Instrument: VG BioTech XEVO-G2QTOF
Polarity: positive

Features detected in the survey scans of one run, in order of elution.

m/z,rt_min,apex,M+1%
125.023,1.92,2.1e3,13
161.044,1.92,1.3e3,11
171.065,1.92,6.0e2,-
189.039,1.92,7.0e2,-
341.134,1.92,7.8e2,-
391.128,1.93,1.1e3,22
256.155,1.93,6.2e2,17
153.018,1.93,1.3e3,-
171.029,1.93,8.5e2,-
422.013,1.93,7.3e2,26
211.059,1.94,6.8e2,-
619.213,1.95,8.6e2,-
138.055,1.97,6.6e2,-
130.966,1.97,5.6e2,-
229.155,1.97,5.9e2,-
197.082,1.97,1.0e3,-
183.066,1.98,5.8e2,-
264.136,1.99,5.8e2,-
197.081,2.00,1.6e3,-
552.180,2.00,7.8e2,42
232.097,2.00,2.0e3,-
221.092,2.01,2.1e3,-
211.061,2.01,1.2e3,-
552.174,2.01,8.7e2,-
150.055,2.01,7.8e2,-
180.089,2.01,1.2e3,-
181.096,2.01,5.7e2,-
175.086,2.01,1.4e3,-
181.097,2.03,8.3e2,-
247.109,2.04,8.0e2,-
383.147,2.06,6.8e2,-
130.967,2.07,6.6e2,-
309.200,2.07,8.1e2,-
163.039,2.07,1.5e3,13
172.144,2.08,6.5e2,-
181.049,2.08,1.3e3,-
158.961,2.08,1.2e3,-
342.142,2.08,1.1e3,-
180.088,2.09,6.6e2,-
281.114,2.11,6.8e2,-
306.119,2.12,8.5e2,-
182.119,2.12,5.5e2,-
153.054,2.13,8.8e2,-
304.167,2.16,9.9e2,-
139.039,2.19,1.5e3,-
413.192,2.19,1.2e3,-
200.128,2.19,6.0e2,15
368.101,2.20,1.7e3,-
232.097,2.21,1.0e3,-
250.129,2.22,1.1e3,-
206.049,2.22,1.0e3,-
158.081,2.23,1.5e3,-
247.130,2.23,9.4e2,-
250.130,2.23,8.3e2,-
232.098,2.23,1.3e3,-
380.151,2.23,7.1e2,23
112.111,2.23,5.9e2,-
132.073,2.24,8.3e2,-
125.065,2.24,9.4e2,-
112.113,2.24,6.8e2,-
129.138,2.24,1.2e3,11
164.042,2.25,1.3e3,-
146.590,2.25,6.2e2,-
310.202,2.27,9.8e2,-
183.066,2.28,1.6e3,-
197.083,2.28,7.1e2,-
190.087,2.28,5.7e2,-
310.205,2.28,8.6e2,-
168.093,2.28,6.5e2,-
103.054,2.29,1.0e3,-
121.065,2.29,6.7e2,-
454.647,2.30,1.1e3,49
307.187,2.31,1.1e3,-
145.081,2.31,9.0e2,-
206.049,2.31,1.1e3,-
310.202,2.31,5.9e2,-
301.610,2.32,1.3e3,-
413.192,2.32,1.2e3,-
307.194,2.33,7.1e2,-
227.103,2.33,5.8e2,-
676.234,2.33,6.7e2,-
603.222,2.34,1.8e3,-
153.594,2.34,9.6e2,-
158.961,2.34,1.3e3,-
413.196,2.34,6.7e2,-
307.186,2.34,9.7e2,-
227.103,2.36,1.3e3,-
389.160,2.36,1.4e3,39
400.156,2.36,8.9e2,-
165.054,2.36,6.6e2,-
279.109,2.37,1.2e3,-
306.180,2.37,2.0e3,-
190.107,2.37,6.0e2,-
556.210,2.38,7.0e2,-
316.166,2.38,7.9e2,22
137.060,2.38,6.8e2,-
130.050,2.38,7.1e2,-
334.176,2.39,9.0e2,-
169.049,2.39,5.8e2,-
113.060,2.40,8.6e2,-
